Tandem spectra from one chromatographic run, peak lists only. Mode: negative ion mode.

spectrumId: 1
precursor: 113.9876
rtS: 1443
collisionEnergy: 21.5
peak_list:
  68.994: 100
  69.998: 92
  97.930: 12
  113.988: 19

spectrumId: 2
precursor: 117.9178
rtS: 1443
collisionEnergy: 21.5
peak_list:
  70.069: 14
  99.924: 100
  100.924: 15
  117.918: 40

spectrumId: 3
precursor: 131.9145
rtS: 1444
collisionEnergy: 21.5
peak_list:
  70.058: 10
  70.063: 4
  99.924: 6
  100.932: 7
  115.919: 100

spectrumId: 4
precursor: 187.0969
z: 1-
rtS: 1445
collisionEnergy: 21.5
peak_list:
  59.012: 2
  99.924: 2
  115.919: 2
  125.096: 48
  126.099: 3
  142.898: 10
  143.898: 13
  158.892: 16
  159.893: 22
  169.086: 2
  187.097: 100

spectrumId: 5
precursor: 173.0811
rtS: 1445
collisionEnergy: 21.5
peak_list:
  57.033: 2
  59.012: 5
  99.924: 4
  111.080: 60
  112.083: 3
  116.927: 7
  127.112: 3
  129.054: 4
  129.091: 6
  129.878: 22
  156.894: 3
  173.081: 100

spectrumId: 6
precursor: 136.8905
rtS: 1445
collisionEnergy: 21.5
peak_list:
  53.003: 4
  54.014: 3
  93.033: 32
  136.891: 100

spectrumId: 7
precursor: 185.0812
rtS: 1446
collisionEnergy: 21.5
peak_list:
  123.080: 10
  125.096: 15
  127.888: 6
  138.890: 11
  139.889: 7
  140.899: 68
  141.091: 55
  141.904: 10
  156.894: 100
  167.071: 5
  185.081: 46

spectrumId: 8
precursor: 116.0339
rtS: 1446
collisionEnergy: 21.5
peak_list:
  68.989: 57
  73.028: 8
  97.930: 4
  99.924: 100
  100.925: 6

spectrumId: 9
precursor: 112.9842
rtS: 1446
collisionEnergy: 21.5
peak_list:
  68.994: 100
  112.984: 9

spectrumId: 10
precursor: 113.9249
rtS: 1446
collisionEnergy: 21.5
peak_list:
  68.994: 100
  69.998: 88
  97.930: 10
  113.925: 72

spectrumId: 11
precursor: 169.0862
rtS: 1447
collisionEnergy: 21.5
peak_list:
  71.049: 6
  97.065: 8
  125.059: 5
  125.096: 100
  169.086: 41

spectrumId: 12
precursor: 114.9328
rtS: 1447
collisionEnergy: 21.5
peak_list:
  68.994: 32
  97.930: 9
  99.924: 53
  114.933: 100

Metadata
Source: Solanum lycopersicum
Mass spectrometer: Thermo Q Exactive Plus Orbitrap
Material: roots
Strain: Moneymaker
Extract: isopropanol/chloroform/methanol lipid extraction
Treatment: hypoxia (48 h waterlogging)
Method: C30 reversed phase, negative mode
Title: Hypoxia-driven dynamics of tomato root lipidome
